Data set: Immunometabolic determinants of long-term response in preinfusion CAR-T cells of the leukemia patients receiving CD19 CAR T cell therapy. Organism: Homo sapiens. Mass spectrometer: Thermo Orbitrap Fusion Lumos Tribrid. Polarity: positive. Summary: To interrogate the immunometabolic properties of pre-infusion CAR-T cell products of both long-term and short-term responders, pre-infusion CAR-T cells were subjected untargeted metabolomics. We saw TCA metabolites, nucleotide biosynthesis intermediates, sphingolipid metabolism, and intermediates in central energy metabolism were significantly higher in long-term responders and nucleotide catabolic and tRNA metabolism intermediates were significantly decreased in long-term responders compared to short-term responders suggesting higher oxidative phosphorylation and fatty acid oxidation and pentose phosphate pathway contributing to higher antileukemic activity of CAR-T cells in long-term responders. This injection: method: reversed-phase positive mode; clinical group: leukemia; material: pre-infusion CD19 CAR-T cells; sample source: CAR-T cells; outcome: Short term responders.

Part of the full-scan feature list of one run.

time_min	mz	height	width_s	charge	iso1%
4.50	549.7337	6.6e5	4	-	-
4.50	153.0853	6.5e5	3	-	-
4.50	711.8000	6.4e5	3	-	-
4.50	367.0908	4.4e5	3	-	-
4.50	786.1645	4.4e5	12	1	40
4.50	918.0992	4.0e5	4	3	157
4.50	342.1070	3.9e5	3	-	-
4.50	213.0646	3.6e5	4	-	-
4.50	528.1844	3.4e5	2	-	-
4.50	628.2047	3.4e5	2	-	-
4.50	215.0602	3.1e5	5	-	-
4.50	510.1532	2.8e5	2	-	-
4.50	837.4318	2.6e5	5	-	-
4.50	1101.9164	2.5e5	5	-	-
4.50	830.0926	2.5e5	7	-	-
4.50	241.0596	2.4e5	4	-	-
4.50	144.0808	2.2e5	2	-	-
4.50	202.0302	2.0e5	4	-	-
4.50	140.0687	1.9e5	4	-	-
4.50	481.1998	1.9e5	2	-	-
4.50	1101.5181	1.8e5	5	-	-
4.50	195.0540	1.7e5	4	-	-
4.50	125.5383	1.7e5	4	-	-
4.50	427.0985	1.7e5	3	-	-
4.51	117.0641	1.1e6	3	-	-
4.51	623.2017	7.9e5	3	-	-
4.51	830.4319	6.8e5	3	-	-
4.51	623.3268	5.4e5	3	-	-
4.51	787.6595	4.6e5	4	-	-
4.51	351.1034	3.9e5	4	-	-
4.51	628.3292	2.9e5	3	-	-
4.51	146.0601	2.2e5	3	-	-
4.51	995.9133	2.2e5	2	-	-
4.51	1102.1184	2.2e5	4	-	-
4.51	999.1050	2.0e5	8	-	-
4.52	232.0590	5.2e5	7	-	-
4.52	365.0925	3.9e5	5	-	-
4.52	137.0460	2.6e5	6	-	-
4.52	832.9235	2.2e5	6	-	-
4.52	264.0755	1.7e5	5	-	-
4.53	1062.9391	8.3e5	3	2	104
4.53	832.7570	4.3e5	7	-	-
4.53	831.7549	3.8e5	7	-	-
4.53	998.9047	3.0e5	8	-	-
4.53	848.0443	2.6e5	3	-	-
4.53	837.2677	2.5e5	3	-	-
4.53	848.4222	1.9e5	5	-	-
4.54	677.8882	4.2e5	2	2	60
4.54	848.2944	2.7e5	6	-	-
4.54	948.4598	1.9e5	4	-	-
4.55	452.2615	2.8e5	2	-	-
4.55	758.9699	2.2e5	2	-	-
4.55	783.6633	1.7e5	3	-	-
4.56	759.3705	1.9e5	3	-	-
4.57	283.1751	7.9e5	3	1	17
4.57	300.2017	7.2e5	3	-	-
4.57	783.5204	1.8e5	4	-	-
4.58	713.7928	7.8e5	7	-	-
4.58	230.0982	7.3e5	3	-	-
4.58	713.0766	5.2e5	7	1	52
4.58	624.3188	3.1e5	6	-	-
4.59	713.5064	1.5e6	7	-	-
4.59	832.0890	1.2e6	8	3	79
4.59	713.6496	1.1e6	5	-	-
4.59	831.9218	1.0e6	7	3	137
4.59	207.1130	5.7e5	4	-	-
4.59	713.9357	5.5e5	7	-	-
4.59	998.3041	5.2e5	6	-	-
4.59	998.7048	3.8e5	4	-	-
4.59	162.1106	3.5e5	4	-	-
4.59	209.1134	3.5e5	4	-	-
4.59	624.4442	3.5e5	8	-	-
4.59	231.1704	2.4e5	3	-	-
4.59	538.5304	2.1e5	3	2	63
4.59	624.1932	2.1e5	8	2	106
4.59	104.0575	1.9e5	4	-	-
4.60	713.2200	1.1e6	8	-	-
4.60	624.5691	4.1e5	4	-	-
4.60	178.2831	3.4e5	3	-	-
4.60	538.7815	2.4e5	3	-	-
4.61	314.1810	3.0e5	3	-	-
4.61	220.1896	2.8e5	3	-	-
4.61	297.1545	1.7e5	3	-	-
4.62	113.9636	8.6e5	21	-	-
4.62	489.6159	2.6e5	3	3	83
4.62	474.2346	1.9e5	2	3	82
4.66	709.5109	5.0e5	4	-	-
4.66	114.0912	4.1e5	4	-	-
4.66	620.9482	3.2e5	3	-	-
4.66	709.2251	2.1e5	5	-	-
4.67	182.1088	5.1e5	3	1	11
4.67	709.3677	3.5e5	7	-	-
4.67	827.5947	3.1e5	4	-	-
4.67	827.4276	2.5e5	4	3	148
4.67	136.1030	2.2e5	3	-	-
4.68	118.0862	1.3e6	3	1	7
4.68	620.8226	2.2e5	4	-	-
4.68	992.7110	1.7e5	7	-	-
4.69	143.9968	1.9e5	158	-	-
4.70	344.2279	1.0e6	3	1	16
4.70	327.2014	4.2e5	3	1	17
4.70	168.1470	2.9e5	3	-	-
4.70	126.1364	2.6e5	84	-	-
4.72	227.1755	4.7e5	7	1	17
4.73	131.1178	1.4e6	95	-	-
4.73	118.0862	1.3e6	3	-	-
4.73	125.0363	4.9e5	7	-	-
4.73	113.1073	4.3e5	10	-	-
4.73	188.0929	2.0e5	3	-	-
4.73	114.0913	3.8e5	4	-	-
4.73	141.0910	1.9e5	13	-	-
4.74	358.2072	3.1e5	3	-	-
4.74	120.0236	2.5e5	40	-	-
4.77	246.1701	3.2e5	3	-	-
4.78	125.9862	5.0e5	16	-	-
4.79	150.0914	5.6e5	20	-	-
4.80	372.1865	1.8e5	4	-	-
4.82	388.2542	1.2e6	3	1	17
4.82	371.2276	3.0e5	3	-	-
4.82	377.1445	2.1e5	3	-	-
4.83	174.1489	4.8e5	4	1	11
4.83	343.0343	4.6e5	3	-	-
4.83	360.0609	4.0e5	3	1	9
4.83	125.0363	3.9e5	7	-	-
4.83	365.0161	2.4e5	3	-	-
4.83	118.0862	1.3e6	10	-	-
4.83	130.0079	4.0e5	9	-	-
4.84	124.0393	3.7e5	102	-	-
4.84	718.5871	1.8e5	3	-	-
4.85	249.1428	1.3e6	3	1	16
4.85	141.0658	3.7e5	87	-	-
4.86	402.2334	3.9e5	3	-	-
4.89	138.0911	2.4e5	3	-	-
4.92	432.2804	8.5e5	3	1	22
4.92	114.0913	3.3e5	16	-	-
4.92	814.4413	3.3e5	3	2	89
4.92	124.0757	2.9e5	8	-	-
4.93	543.2971	3.1e5	3	3	89
4.93	416.2127	1.9e5	3	-	-
4.93	220.1333	2.0e5	4	-	-
4.94	125.0363	4.2e5	7	-	-
4.94	180.0657	3.0e5	3	-	-
4.95	113.1072	4.3e5	3	-	-
4.95	124.0868	1.8e5	6	-	-
4.96	118.0862	1.2e6	4	-	-
4.96	113.9636	7.6e5	15	-	-
4.96	722.6895	1.8e5	3	3	88
4.97	446.2599	2.4e5	3	-	-
4.98	125.0597	2.5e5	6	-	-
5.01	215.1257	1.7e5	5	-	-
5.02	476.3065	8.6e5	3	1	22
5.04	149.0234	1.8e5	18	-	-
5.05	125.0363	3.8e5	6	1	10
5.05	267.1205	1.8e5	7	-	-
5.07	490.2859	2.0e5	3	-	-
5.08	649.3591	4.1e5	3	2	60
5.11	520.3329	7.4e5	3	1	27
5.12	125.9862	5.7e5	154	-	-
5.13	504.2653	2.4e5	3	-	-
5.14	950.1616	2.1e5	4	3	151
5.14	736.3914	6.7e5	3	2	75
5.14	261.1428	5.7e5	3	-	-
5.14	216.1958	3.3e5	4	1	18
5.15	534.3120	1.9e5	3	-	-
5.17	122.0964	1.4e6	14	-	-
5.17	1010.8732	4.8e5	4	-	-
5.17	1010.7731	4.6e5	3	-	-
5.17	1122.9686	4.3e5	3	-	-
5.17	1010.9736	4.2e5	3	-	-
5.17	1010.6732	3.4e5	3	2	89
5.17	183.1017	3.2e5	8	-	-
5.17	1122.7460	2.8e5	5	3	153
5.17	1123.3032	2.8e5	3	-	-
5.17	919.1590	2.3e5	4	-	-
5.17	918.7948	1.7e5	3	-	-
5.18	564.3590	6.5e5	3	1	24
5.18	130.0079	3.9e5	52	-	-
5.18	1122.8573	3.5e5	3	3	128
5.18	202.2165	3.3e5	3	-	-
5.18	1263.2122	3.1e5	3	-	-
5.18	918.8857	2.5e5	3	-	-
5.18	453.3437	2.5e5	3	-	-
5.18	1263.7154	2.0e5	3	-	-
5.18	1263.0882	1.8e5	5	2	105
5.19	240.1807	1.1e6	3	-	-
5.19	125.0363	4.1e5	106	-	-
5.19	919.0672	2.7e5	4	-	-
5.19	223.1541	2.5e5	3	-	-
5.19	1102.1561	2.3e5	4	3	126
5.19	919.2496	1.8e5	4	-	-
5.19	1010.5728	1.7e5	4	2	172
5.21	113.9636	6.7e5	12	-	-
5.21	766.6228	6.4e5	4	-	-
5.21	712.2953	5.7e5	3	-	-
5.21	711.8649	5.6e5	4	2	61
5.21	766.5459	5.0e5	3	-	-
5.21	906.1903	3.7e5	4	-	-
5.21	664.7418	3.2e5	3	-	-
5.21	996.9092	2.1e5	3	-	-
5.22	712.0799	9.5e5	3	-	-
5.22	766.7778	9.3e5	3	-	-
5.22	766.8547	8.9e5	3	-	-
5.22	830.4245	8.7e5	4	-	-
5.22	766.9312	7.4e5	4	-	-
5.22	906.0071	7.3e5	2	-	-
5.22	712.1508	7.3e5	3	-	-
5.22	905.8255	7.1e5	3	-	-
5.22	766.7004	6.9e5	4	-	-
5.22	830.3406	6.3e5	2	3	108
5.22	830.5080	6.3e5	3	3	87
5.22	905.9163	5.9e5	3	-	-
5.22	711.9362	5.9e5	3	2	57
5.22	996.4069	5.1e5	4	-	-
5.22	1107.2277	4.5e5	3	-	-
5.22	116.1069	3.0e5	9	-	-
5.22	1106.7832	2.9e5	4	3	149
5.22	664.6076	2.9e5	3	-	-
5.22	909.8282	2.8e5	3	-	-
5.22	819.2477	2.7e5	6	-	-
5.22	906.2812	2.6e5	4	-	-
5.22	996.2055	2.5e5	3	2	161
5.22	1245.5056	2.4e5	3	-	-
5.22	290.1600	2.2e5	4	-	-
5.22	744.9538	2.1e5	4	-	-
5.22	295.1154	1.9e5	4	-	-
5.22	664.4743	1.8e5	3	-	-
5.22	548.2918	1.8e5	4	-	-
5.23	830.5911	9.1e5	3	-	-
5.23	712.0084	6.2e5	3	-	-
5.23	857.8708	6.1e5	3	-	-
5.23	767.0085	6.1e5	3	-	-
5.23	712.2227	5.6e5	3	1	38
5.23	996.6076	5.4e5	3	-	-
5.23	906.0990	5.2e5	4	-	-
5.23	659.7484	5.0e5	4	-	-
5.23	779.2455	5.0e5	4	-	-
5.23	1106.8948	4.8e5	2	-	-
5.23	766.4688	4.4e5	3	-	-
5.23	905.7344	4.4e5	3	-	-
5.23	664.6744	4.3e5	3	-	-
5.23	1107.0062	4.3e5	4	-	-
5.23	178.2849	4.0e5	5	-	-
5.23	996.3072	4.0e5	4	-	-
5.23	845.8654	3.9e5	3	-	-
5.23	830.2579	3.6e5	3	2	128
5.23	996.5072	3.6e5	4	-	-
5.23	819.0475	3.4e5	4	-	-
5.23	705.4750	3.4e5	2	-	-
5.23	744.7719	3.4e5	3	-	-
5.23	744.8624	3.3e5	2	-	-
5.23	767.1629	3.1e5	3	-	-
5.23	767.0856	3.0e5	4	-	-
5.23	1245.3811	3.0e5	3	-	-
5.23	744.6805	2.9e5	2	-	-
5.23	909.9391	2.8e5	3	-	-
5.23	819.3487	2.7e5	2	-	-
5.23	1224.0946	2.6e5	3	-	-
5.23	1245.2562	2.3e5	4	-	-
5.23	818.9475	2.0e5	4	-	-
5.23	996.8074	1.9e5	2	-	-
5.23	906.3729	1.8e5	3	-	-
5.23	830.9258	1.7e5	4	-	-
5.23	1071.5856	1.5e6	3	-	-
5.23	952.4101	1.4e6	3	3	126
5.23	952.8549	1.3e6	3	-	-
5.23	857.1695	1.0e6	3	1	16
5.23	779.8836	1.0e6	3	-	-
5.23	779.9747	9.4e5	4	-	-
5.23	1071.3346	8.9e5	3	2	83
5.23	1071.2108	8.0e5	3	2	143
5.23	714.3931	7.8e5	3	-	-
5.23	769.0604	7.3e5	3	-	-
5.23	769.3340	7.2e5	4	-	-
5.23	769.2433	7.2e5	3	-	-
5.23	769.1513	7.0e5	4	-	-
5.23	705.1394	6.9e5	4	-	-
5.23	1224.5254	5.8e5	3	-	-
5.23	659.9029	5.4e5	4	-	-
5.23	1071.9611	5.4e5	4	-	-
5.23	769.4250	5.2e5	3	-	-
5.23	705.0564	5.0e5	3	3	112
5.23	659.6711	5.0e5	3	-	-
5.23	952.1868	5.0e5	4	1	65
5.23	705.2231	5.0e5	4	-	-
5.23	704.9730	4.5e5	2	3	103
5.23	659.8254	4.5e5	3	-	-
5.23	846.0662	4.4e5	4	-	-
5.23	845.9660	4.3e5	3	-	-
5.23	857.0692	4.3e5	3	1	45
5.23	1224.6681	4.2e5	3	-	-
5.23	659.5953	3.8e5	3	-	-
5.23	1224.3804	3.7e5	3	-	-
5.23	780.0662	3.6e5	4	-	-
5.23	768.9695	3.5e5	3	-	-
5.23	711.7937	3.3e5	3	-	-
5.23	1071.0850	3.3e5	3	-	-
5.23	857.9710	3.2e5	3	-	-
5.23	856.9688	3.2e5	3	-	-
5.23	819.1476	3.2e5	3	-	-
5.23	660.0561	3.1e5	3	-	-
5.23	780.1569	2.8e5	3	-	-
5.23	123.1168	2.8e5	4	-	-
5.23	1428.1093	2.8e5	3	3	148
5.23	769.5159	2.7e5	3	-	-
5.23	744.5892	2.7e5	3	-	-
5.23	715.2274	2.7e5	4	-	-
5.23	1107.3406	2.7e5	3	-	-
5.23	766.3916	2.4e5	2	-	-
5.23	659.9787	2.3e5	3	-	-
5.23	1245.1301	2.1e5	3	-	-
5.23	910.0515	2.0e5	5	-	-
5.23	714.3110	2.0e5	4	-	-
5.23	996.1081	1.9e5	4	-	-
5.23	1023.5556	1.8e5	3	-	-
5.24	1071.4598	1.1e6	3	-	-
5.24	714.4763	1.0e6	4	-	-
5.24	952.2987	9.2e5	4	3	173
5.24	1224.2376	5.7e5	3	-	-
5.24	715.0614	5.5e5	3	-	-
5.24	1072.0858	4.7e5	2	-	-
5.24	939.9613	4.4e5	3	-	-
5.24	715.1448	3.9e5	4	-	-
5.24	1428.6108	3.7e5	4	-	-
5.24	1224.8110	3.3e5	4	-	-
5.24	124.0869	3.3e5	7	-	-
5.24	939.8508	2.4e5	3	3	87
5.24	140.0817	2.1e5	9	-	-
5.24	778.0617	2.1e5	3	-	-
5.24	905.6431	1.9e5	3	-	-
5.24	906.4630	1.8e5	3	-	-
5.24	578.3385	1.8e5	2	-	-
5.25	608.3857	6.0e5	3	1	27
5.25	1428.2761	3.3e5	4	-	-
5.25	845.7650	2.6e5	2	-	-
5.25	939.7392	1.8e5	3	3	184
5.28	169.0858	8.6e5	5	-	-
5.28	232.1908	5.6e5	3	-	-
5.29	1219.6896	1.9e5	4	-	-
5.29	592.3175	1.9e5	3	-	-
5.30	933.1760	4.0e5	2	-	-
5.30	932.9418	2.8e5	4	-	-
5.30	1321.3258	2.4e5	4	-	-
5.30	881.2799	2.2e5	2	-	-
5.30	1219.7651	2.2e5	5	-	-
5.30	264.1595	1.9e5	3	-	-
5.30	932.7047	1.8e5	3	-	-
5.30	1132.4234	1.7e5	4	2	182
5.31	933.0589	5.6e5	3	-	-
5.31	991.1869	5.0e5	3	-	-
5.31	1057.3320	4.6e5	4	-	-
5.31	991.4992	4.5e5	3	-	-
5.31	932.8825	4.5e5	4	-	-
5.31	932.7643	4.4e5	2	-	-
5.31	991.2481	4.4e5	3	-	-
5.31	1057.1980	4.2e5	4	3	126
5.31	991.1235	4.0e5	5	-	-
5.31	881.1110	3.8e5	4	-	-
5.31	1132.5668	3.8e5	4	-	-
5.31	932.8234	3.7e5	3	-	-
5.31	881.2237	3.6e5	4	-	-
5.31	1057.0650	3.5e5	5	-	-
5.31	1132.7101	3.3e5	3	-	-
5.31	933.2340	3.3e5	4	-	-
5.31	933.1181	3.1e5	4	-	-
5.31	1057.3990	3.0e5	4	-	-
5.31	881.0554	2.8e5	4	3	84
5.31	990.9356	2.7e5	4	2	179
5.31	1057.1307	2.6e5	4	3	111
5.31	885.2818	2.4e5	3	-	-
5.31	817.1091	2.2e5	3	-	-
5.31	991.6243	2.2e5	3	-	-
5.31	990.9987	1.7e5	5	-	-
5.31	1219.3788	1.7e5	3	-	-
5.31	965.4915	1.7e5	4	-	-
5.32	991.3111	7.5e5	3	-	-
5.32	453.3437	5.8e5	3	1	26
5.32	991.3744	5.8e5	3	-	-
5.32	932.9989	4.3e5	3	-	-
5.32	991.0622	3.8e5	4	2	76
5.32	1057.2645	3.1e5	6	-	-
5.32	1132.4954	3.1e5	4	-	-
5.32	885.1986	2.7e5	3	-	-
5.32	965.6700	2.5e5	2	-	-
5.32	1132.8545	2.4e5	5	-	-
5.32	885.3669	2.2e5	2	-	-
5.32	933.2934	2.2e5	4	-	-
5.32	817.4937	2.1e5	4	-	-
5.32	817.1846	2.1e5	4	-	-
5.32	817.4171	2.0e5	3	-	-
5.33	652.4115	3.6e5	3	-	-
5.33	1132.7834	3.0e5	4	-	-
5.33	881.1668	2.6e5	3	-	-
5.33	1219.8417	2.5e5	4	-	-
5.33	817.2627	2.1e5	6	-	-
5.33	211.0942	1.7e5	4	-	-
5.34	218.2115	9.2e5	3	1	12
5.34	284.2069	6.0e5	3	-	-
5.34	1132.6378	2.6e5	5	-	-
5.35	759.0307	2.1e5	5	-	-
5.35	192.1020	1.3e6	6	1	14
